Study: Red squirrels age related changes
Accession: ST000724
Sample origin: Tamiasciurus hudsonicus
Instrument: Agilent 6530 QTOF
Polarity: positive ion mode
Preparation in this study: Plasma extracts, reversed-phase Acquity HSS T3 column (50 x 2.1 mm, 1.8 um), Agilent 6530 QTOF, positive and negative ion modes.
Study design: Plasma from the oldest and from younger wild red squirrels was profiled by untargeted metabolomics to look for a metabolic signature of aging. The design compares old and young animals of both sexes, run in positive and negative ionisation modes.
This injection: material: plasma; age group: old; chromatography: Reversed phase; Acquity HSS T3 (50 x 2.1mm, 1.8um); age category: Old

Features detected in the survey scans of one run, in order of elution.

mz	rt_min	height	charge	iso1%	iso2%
314.683	23.96	7.9e3	2	44	-
550.882	23.96	5.5e3	-	-	-
626.330	23.96	5.5e3	-	-	-
590.481	23.96	4.1e3	1	45	-
315.680	23.96	3.7e3	2	44	-
537.416	23.96	3.5e3	1	41	-
305.696	23.96	3.3e3	2	48	-
386.123	23.96	2.9e3	-	-	-
752.523	23.97	1.7e4	1	49	-
633.336	23.97	1.1e4	1	35	47
742.540	23.97	9.9e3	1	50	-
615.362	23.97	8.7e3	1	40	-
384.747	23.97	4.5e3	2	51	-
722.551	23.97	3.8e3	1	57	42
700.570	23.97	3.6e3	-	-	-
750.560	23.97	3.5e3	1	57	-
504.442	23.97	3.0e3	1	43	-
715.575	23.99	1.0e4	1	46	17
768.554	23.99	9.2e3	1	47	19
726.545	23.99	8.3e3	-	-	-
826.549	24.00	8.1e3	-	-	-
142.990	24.00	6.8e3	-	-	-
664.525	24.00	3.6e3	1	51	-
738.521	24.00	3.1e3	1	51	-
676.523	24.00	3.0e3	1	53	-
409.755	24.01	8.3e3	2	63	-
176.953	24.01	4.5e3	-	-	-
185.989	24.01	4.5e3	-	-	-
827.565	24.01	4.1e3	-	-	-
133.930	24.01	4.0e3	-	-	-
182.970	24.02	6.6e3	-	-	-
116.986	24.02	6.4e3	-	-	-
99.969	24.02	1.9e4	-	-	-
671.575	24.02	1.6e4	1	49	17
702.545	24.02	1.1e4	-	-	-
911.691	24.02	5.5e3	1	68	-
929.736	24.02	3.9e3	1	68	-
925.765	24.02	3.9e3	-	-	-
861.686	24.02	3.0e3	1	68	65
910.767	24.02	3.0e3	-	-	-
